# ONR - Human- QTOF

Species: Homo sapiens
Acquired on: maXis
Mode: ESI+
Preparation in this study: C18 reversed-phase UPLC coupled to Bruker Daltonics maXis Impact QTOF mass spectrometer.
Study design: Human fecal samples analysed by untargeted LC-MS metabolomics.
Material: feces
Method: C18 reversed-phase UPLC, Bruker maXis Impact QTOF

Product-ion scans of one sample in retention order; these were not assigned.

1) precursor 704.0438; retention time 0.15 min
    602.0223 : 21
    644.0082 : 100
    645.0122 : 23

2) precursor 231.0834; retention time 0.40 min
    70.0667 : 23
    96.0817 : 8
    112.9916 : 8
    114.0559 : 8
    116.0717 : 4
    138.0986 : 5
    142.0855 : 100
    143.0872 : 7
    146.9967 : 6
    150.9911 : 4
    229.1545 : 72

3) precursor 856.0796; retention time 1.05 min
    235.0572 : 100
    236.0616 : 10
    644.0118 : 23
    645.0125 : 4

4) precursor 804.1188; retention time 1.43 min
    165.0884 : 6
    181.0828 : 57
    182.0861 : 4
    183.0983 : 100
    184.1025 : 8
    644.0082 : 13

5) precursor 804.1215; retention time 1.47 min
    181.0828 : 42
    183.0982 : 100
    184.1035 : 7
    644.0089 : 22

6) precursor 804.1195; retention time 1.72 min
    134.9956 : 5
    181.0849 : 31
    183.0998 : 100
    184.1020 : 10
    644.0145 : 19

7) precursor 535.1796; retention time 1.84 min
    175.0379 : 15
    338.0871 : 4
    373.1282 : 17
    535.1762 : 100

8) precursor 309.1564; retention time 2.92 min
    104.1078 : 5
    129.0258 : 33
    145.0659 : 5
    146.0347 : 12
    151.0382 : 25
    153.0490 : 5
    154.0637 : 4
    169.0520 : 15
    171.0603 : 5
    172.0504 : 4
    173.0536 : 12
    177.0526 : 4
    181.0494 : 100
    182.0529 : 7
    202.0641 : 4
    225.0751 : 65
    226.0771 : 10
    231.0648 : 37
    242.0567 : 7
    259.0619 : 5
    260.0695 : 21
    272.1091 : 4
    275.0906 : 83
    276.0942 : 11
    280.1208 : 18
    307.1133 : 7

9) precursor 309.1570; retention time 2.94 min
    104.1078 : 15
    129.0253 : 27
    137.0262 : 6
    146.0328 : 8
    151.0387 : 29
    153.0534 : 6
    168.0517 : 4
    169.0548 : 5
    173.0513 : 25
    181.0495 : 60
    182.0531 : 8
    202.0632 : 4
    203.0314 : 4
    225.0755 : 64
    226.0789 : 7
    229.0748 : 4
    231.0651 : 36
    242.0603 : 7
    243.0585 : 5
    259.0591 : 8
    260.0667 : 20
    263.0719 : 6
    275.0556 : 10
    275.0909 : 100
    276.0951 : 14
    307.1148 : 6

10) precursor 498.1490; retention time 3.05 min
    153.0535 : 19
    154.0594 : 4
    169.0471 : 8
    170.0558 : 5
    185.0804 : 100
    186.0834 : 8
    192.0383 : 5
    229.0642 : 5
    263.0923 : 4
    275.0761 : 5
    283.1548 : 5
    301.0890 : 6
    317.0863 : 19
    369.1172 : 16
    471.1104 : 13

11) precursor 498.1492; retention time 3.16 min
    97.0283 : 5
    153.0543 : 23
    154.0599 : 8
    169.0463 : 4
    170.0561 : 7
    185.0802 : 100
    186.0831 : 9
    191.0313 : 4
    194.0566 : 4
    197.0806 : 6
    201.0074 : 4
    209.0797 : 7
    219.0161 : 5
    223.0529 : 4
    227.0900 : 7
    259.0632 : 12
    268.0692 : 8
    317.0851 : 17
    369.1152 : 5
    385.0801 : 5
    403.0902 : 8
    411.1252 : 4
    427.0927 : 6
    471.1104 : 12

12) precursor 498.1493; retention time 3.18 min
    153.0536 : 20
    154.0607 : 8
    169.0456 : 9
    170.0543 : 7
    185.0800 : 100
    186.0839 : 12
    195.0636 : 5
    197.0808 : 8
    206.0539 : 7
    207.0637 : 6
    209.0782 : 12
    227.0919 : 4
    259.0642 : 5
    263.0905 : 6
    275.0757 : 4
    283.1518 : 8
    301.0891 : 5
    317.0833 : 31
    333.0512 : 4
    369.1178 : 5
    385.0775 : 4
    403.0898 : 5
    411.1227 : 6
    441.1700 : 4
    471.1143 : 13
    486.1310 : 8

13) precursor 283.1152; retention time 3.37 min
    70.0666 : 6
    95.0849 : 4
    107.0859 : 5
    123.0445 : 4
    151.0359 : 5
    161.0985 : 6
    163.0385 : 4
    223.0914 : 7
    247.1310 : 4
    265.1406 : 100
    266.1429 : 9
    281.1346 : 25
    283.1149 : 58

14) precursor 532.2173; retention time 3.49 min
    231.0651 : 4
    265.0838 : 5
    275.0916 : 11
    297.1126 : 4
    325.1069 : 5
    342.1092 : 5
    473.1439 : 100
    474.1490 : 29
    475.1517 : 7
    532.2169 : 8

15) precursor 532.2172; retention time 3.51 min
    265.0865 : 9
    275.0901 : 13
    293.0802 : 4
    297.1140 : 6
    325.1034 : 7
    342.1123 : 4
    473.1426 : 100
    474.1467 : 25
    475.1530 : 5
    532.2161 : 7

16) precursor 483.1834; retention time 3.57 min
    119.0482 : 5
    123.0413 : 5
    135.0459 : 6
    137.0592 : 100
    138.0613 : 16
    140.0690 : 19
    151.0421 : 6
    161.0594 : 7
    163.0748 : 7
    167.0860 : 11
    213.0494 : 5
    221.0755 : 8
    222.0638 : 5
    225.0901 : 8
    237.0923 : 5
    239.1197 : 5
    253.0853 : 5
    255.1026 : 7
    265.0847 : 29
    266.0903 : 7
    267.0991 : 9
    267.1566 : 6
    271.1048 : 10
    283.1522 : 4
    285.1149 : 13
    286.1100 : 6
    289.0919 : 5
    295.1546 : 6
    297.1102 : 33
    298.1106 : 9
    303.0798 : 6
    307.1166 : 4
    307.1505 : 5
    467.2267 : 5
    481.2375 : 7
    483.1826 : 78

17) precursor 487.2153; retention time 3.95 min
    140.0647 : 1
    181.0484 : 1
    219.1050 : 1
    252.0898 : 1
    267.1550 : 5
    268.1610 : 1
    309.1378 : 1
    335.0945 : 13
    336.0968 : 1
    343.1376 : 1
    355.1726 : 1
    485.1844 : 1
    485.2704 : 6
    487.2144 : 100

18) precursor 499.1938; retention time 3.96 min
    107.0516 : 7
    123.0430 : 7
    133.1010 : 5
    151.0379 : 8
    153.0518 : 6
    156.0793 : 5
    181.0492 : 100
    182.0465 : 10
    253.1415 : 9
    254.1412 : 7
    267.1572 : 73
    268.1593 : 8
    273.0463 : 5
    281.1376 : 5
    285.1190 : 6
    298.1250 : 6
    301.1442 : 5
    303.0872 : 5
    325.0918 : 12
    328.1292 : 5
    331.1118 : 5
    339.1466 : 6
    353.1568 : 6
    423.1950 : 5
    479.2202 : 5
    481.2311 : 5
    483.2535 : 5
    497.2288 : 12
    497.2708 : 18
    499.1917 : 78

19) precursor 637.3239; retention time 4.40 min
    343.1650 : 35
    344.1724 : 100
    345.1768 : 23
    469.2573 : 15
    470.2611 : 6
    512.2400 : 13
    637.3227 : 38

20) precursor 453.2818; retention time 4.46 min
    140.0686 : 5
    433.2517 : 4
    435.2719 : 4
    450.2135 : 2
    450.2527 : 3
    451.2309 : 45
    451.2664 : 54
    453.2815 : 100

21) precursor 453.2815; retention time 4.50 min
    140.0672 : 3
    288.1684 : 2
    330.1810 : 8
    331.1774 : 2
    433.2520 : 3
    435.2730 : 4
    450.2209 : 3
    450.2554 : 3
    451.2317 : 41
    451.2646 : 57
    453.2818 : 100

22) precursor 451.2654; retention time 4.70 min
    149.0944 : 3
    153.0892 : 2
    193.1570 : 2
    223.1325 : 2
    249.1487 : 2
    251.0882 : 2
    251.1229 : 2
    295.1504 : 4
    309.1306 : 2
    309.1713 : 2
    333.1675 : 2
    335.1457 : 4
    336.1518 : 2
    387.0732 : 2
    391.2023 : 2
    393.1915 : 4
    421.2303 : 2
    430.3307 : 3
    431.2058 : 2
    431.2370 : 4
    431.3356 : 2
    433.2272 : 4
    433.2592 : 9
    434.2607 : 4
    435.2718 : 11
    436.2714 : 2
    448.2383 : 2
    449.2137 : 20
    449.2513 : 41
    451.2653 : 100

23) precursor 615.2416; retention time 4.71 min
    140.0690 : 5
    148.0721 : 16
    158.0930 : 10
    167.0692 : 11
    190.0830 : 28
    191.0841 : 4
    202.0824 : 41
    249.1048 : 4
    281.1619 : 12
    313.1527 : 9
    315.1668 : 35
    323.1665 : 5
    325.1513 : 5
    326.1608 : 5
    327.1678 : 29
    328.1722 : 6
    366.1587 : 4
    367.1640 : 23
    368.1649 : 5
    391.2085 : 5
    448.2585 : 6
    449.2605 : 4
    492.2460 : 100
    493.2489 : 15
    595.3468 : 8
    612.3339 : 13
    613.2445 : 6
    613.3562 : 19
    615.2405 : 52

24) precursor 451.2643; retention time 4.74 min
    128.0704 : 18
    430.3315 : 100
    431.3347 : 50
    432.3381 : 7
    449.2491 : 5
    451.2657 : 16

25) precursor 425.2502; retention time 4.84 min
    95.0856 : 3
    107.0846 : 3
    109.0996 : 3
    121.0645 : 3
    125.0581 : 5
    125.0970 : 4
    131.0833 : 3
    139.0750 : 3
    145.0980 : 3
    147.1140 : 3
    151.0370 : 3
    153.0906 : 4
    161.0597 : 3
    165.0895 : 4
    169.0781 : 3
    189.1328 : 4
    193.1309 : 4
    195.0995 : 4
    199.1470 : 3
    211.0569 : 3
    267.1168 : 5
    269.1469 : 3
    271.0798 : 3
    289.0973 : 4
    307.1541 : 3
    351.2112 : 5
    359.1822 : 3
    361.2003 : 4
    363.1966 : 4
    365.1916 : 4
    381.1481 : 3
    422.2291 : 6
    422.2722 : 4
    423.1969 : 18
    423.2350 : 62
    425.2502 : 100

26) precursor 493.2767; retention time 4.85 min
    81.0714 : 3
    109.0643 : 4
    109.1047 : 3
    111.0803 : 3
    133.1015 : 3
    140.0680 : 3
    153.0923 : 3
    159.1164 : 3
    203.1418 : 3
    219.0996 : 3
    223.0963 : 3
    227.1264 : 3
    233.1567 : 3
    249.1409 : 3
    261.1073 : 4
    271.0846 : 4
    307.1138 : 4
    373.1912 : 3
    393.2234 : 3
    425.2510 : 3
    472.3394 : 5
    473.2559 : 7
    473.3477 : 4
    474.2598 : 3
    475.2696 : 7
    490.2475 : 6
    491.1815 : 3
    491.2625 : 70
    493.2766 : 100

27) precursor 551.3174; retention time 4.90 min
    131.0502 : 3
    137.0955 : 3
    140.0696 : 5
    171.0997 : 4
    177.0901 : 4
    183.1030 : 3
    191.1080 : 4
    207.1019 : 3
    223.1269 : 3
    249.1453 : 3
    265.1428 : 3
    279.1549 : 3
    281.1316 : 3
    295.1120 : 3
    297.0690 : 3
    310.1677 : 3
    321.1696 : 3
    335.1826 : 5
    337.1099 : 3
    337.1622 : 4
    349.1970 : 4
    365.1931 : 3
    391.2103 : 5
    395.2004 : 3
    419.2365 : 3
    433.2139 : 3
    435.2382 : 10
    436.2361 : 3
    491.2268 : 3
    493.2780 : 10
    533.2957 : 8
    535.3199 : 7
    548.2776 : 5
    548.3292 : 8
    549.3044 : 50
    551.3156 : 100

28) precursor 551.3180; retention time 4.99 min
    119.0876 : 4
    123.0810 : 5
    149.1015 : 3
    163.1149 : 3
    165.0883 : 6
    181.0502 : 5
    193.1200 : 3
    219.1358 : 3
    225.1076 : 3
    231.1422 : 4
    240.0941 : 4
    251.1607 : 3
    267.1476 : 3
    307.1510 : 4
    309.1612 : 5
    333.1678 : 3
    335.1490 : 5
    349.1999 : 3
    351.1809 : 3
    377.1912 : 4
    379.2030 : 4
    393.1906 : 4
    395.2026 : 3
    435.1966 : 6
    435.2430 : 5
    436.2372 : 4
    437.2521 : 3
    493.2709 : 5
    531.3182 : 4
    532.2935 : 3
    533.3030 : 10
    535.3265 : 6
    548.2913 : 7
    548.3502 : 5
    549.3018 : 68
    551.3161 : 100

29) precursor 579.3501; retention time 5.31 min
    221.1154 : 3
    335.1817 : 3
    337.1927 : 5
    363.2129 : 3
    369.1916 : 3
    379.2032 : 4
    421.2570 : 4
    437.2539 : 5
    463.2676 : 11
    464.2658 : 4
    465.2866 : 4
    519.2899 : 4
    521.3049 : 6
    523.3239 : 5
    561.3437 : 3
    576.3195 : 9
    577.2330 : 3
    577.3342 : 71
    579.3486 : 100

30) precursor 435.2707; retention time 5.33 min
    95.0515 : 2
    107.0845 : 2
    121.0668 : 2
    125.0952 : 3
    139.1115 : 2
    145.1017 : 2
    165.0902 : 2
    173.1361 : 2
    213.0419 : 2
    223.1324 : 2
    235.0920 : 2
    249.1459 : 3
    275.1255 : 3
    277.1046 : 2
    291.1909 : 3
    293.1336 : 3
    317.1739 : 2
    319.1514 : 2
    335.1832 : 2
    377.1898 : 3
    414.3360 : 4
    415.2055 : 2
    415.2476 : 2
    415.3370 : 2
    417.2228 : 4
    417.2598 : 5
    418.2663 : 3
    419.2687 : 3
    432.2449 : 3
    432.3399 : 3
    433.2190 : 38
    433.2550 : 46
    435.2693 : 100

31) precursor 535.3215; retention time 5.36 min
    121.1016 : 2
    125.0969 : 4
    137.0965 : 2
    149.0971 : 2
    165.0895 : 2
    177.0515 : 3
    249.1445 : 3
    291.1553 : 2
    293.1361 : 2
    309.1670 : 5
    319.1505 : 3
    337.1994 : 3
    363.1818 : 2
    377.1999 : 2
    379.2058 : 2
    393.1919 : 4
    393.2194 : 3
    417.2283 : 3
    419.2394 : 9
    420.2153 : 2
    421.2177 : 3
    421.2625 : 2
    435.2328 : 2
    475.2529 : 3
    476.2798 : 2
    477.2853 : 3
    478.2529 : 2
    499.1811 : 3
    515.2582 : 3
    515.2947 : 2
    517.3030 : 4
    518.3178 : 3
    532.3024 : 4
    533.3057 : 47
    535.3224 : 100

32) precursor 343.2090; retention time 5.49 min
    95.0867 : 12
    105.0330 : 6
    123.0818 : 9
    125.0577 : 7
    125.0972 : 6
    131.0859 : 6
    133.0992 : 9
    135.1182 : 10
    137.0958 : 9
    147.0819 : 7
    149.0965 : 5
    159.0798 : 6
    161.0944 : 9
    283.1166 : 5
    291.1961 : 5
    297.1641 : 11
    343.2091 : 100

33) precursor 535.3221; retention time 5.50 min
    124.0773 : 3
    137.0593 : 3
    137.0949 : 3
    145.0268 : 3
    163.0734 : 3
    177.0537 : 6
    249.1475 : 3
    251.1233 : 3
    279.1546 : 3
    291.1555 : 3
    295.1507 : 3
    309.1662 : 8
    319.1516 : 5
    333.1676 : 3
    335.1855 : 4
    351.2085 : 3
    379.2107 : 6
    393.2198 : 3
    417.2199 : 3
    419.2003 : 4
    419.2400 : 4
    435.2368 : 3
    475.2644 : 3
    477.2827 : 3
    515.2962 : 4
    517.2839 : 5
    532.2896 : 6
    533.3046 : 63
    535.3226 : 100

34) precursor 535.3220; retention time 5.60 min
    123.0814 : 3
    125.0971 : 5
    143.1064 : 4
    291.1526 : 3
    307.1530 : 3
    309.1707 : 4
    333.1678 : 3
    335.1477 : 4
    335.1794 : 4
    349.1992 : 4
    351.2158 : 3
    363.2110 : 4
    377.1929 : 5
    379.2138 : 5
    391.2094 : 4
    393.2193 : 4
    475.2563 : 7
    478.2835 : 3
    515.2463 : 3
    517.2758 : 5
    532.3250 : 4
    533.3073 : 80
    535.3218 : 100

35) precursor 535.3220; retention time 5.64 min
    125.0969 : 7
    171.1008 : 5
    191.1080 : 4
    227.1242 : 5
    249.1130 : 4
    251.1222 : 4
    309.1658 : 7
    333.2047 : 4
    335.1801 : 6
    349.2009 : 4
    379.2107 : 6
    393.2244 : 7
    417.2347 : 5
    419.2061 : 4
    419.2350 : 5
    477.2840 : 7
    478.2843 : 4
    515.2974 : 4
    532.2896 : 7
    533.3071 : 90
    535.3204 : 100

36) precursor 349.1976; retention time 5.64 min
    93.0672 : 10
    109.1027 : 7
    130.0677 : 7
    135.0785 : 7
    149.0948 : 10
    155.1071 : 6
    161.1344 : 5
    235.1048 : 7
    243.0916 : 6
    247.0883 : 7
    347.1810 : 14
    347.2175 : 9
    349.1992 : 100

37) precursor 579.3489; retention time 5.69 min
    279.1595 : 5
    363.2113 : 5
    379.2100 : 8
    407.2427 : 4
    435.2309 : 5
    437.2519 : 10
    461.2486 : 10
    463.2634 : 8
    519.2911 : 6
    521.3086 : 9
    576.3220 : 9
    577.3345 : 100
    579.3492 : 96

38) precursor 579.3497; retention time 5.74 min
    353.1908 : 4
    363.2141 : 9
    377.2258 : 5
    379.2121 : 7
    405.2228 : 4
    419.2343 : 4
    437.2539 : 10
    461.2510 : 6
    463.2665 : 14
    519.2938 : 5
    521.3065 : 10
    523.3290 : 4
    559.3232 : 6
    576.3242 : 15
    577.3352 : 99
    579.3497 : 100

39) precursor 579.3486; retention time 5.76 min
    363.2134 : 8
    379.2116 : 6
    435.2333 : 5
    437.2516 : 6
    461.2514 : 5
    463.2673 : 12
    519.2916 : 5
    521.3093 : 5
    576.3276 : 14
    577.3325 : 100
    579.3481 : 97

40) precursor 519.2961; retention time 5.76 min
    93.0701 : 4
    99.0470 : 4
    123.0421 : 4
    149.0960 : 4
    164.0762 : 3
    165.0902 : 5
    181.1210 : 4
    207.1388 : 4
    209.0807 : 3
    227.1288 : 3
    245.1463 : 5
    249.1865 : 3
    265.1442 : 3
    279.1588 : 3
    291.1580 : 4
    319.1532 : 3
    333.1624 : 6
    333.2047 : 4
    335.1811 : 3
    349.1941 : 4
    363.2178 : 7
    377.1965 : 6
    403.2061 : 4
    459.2267 : 4
    501.2821 : 3
    503.3347 : 4
    516.2679 : 5
    516.3068 : 8
    517.2766 : 60
    517.3123 : 74
    519.2933 : 100
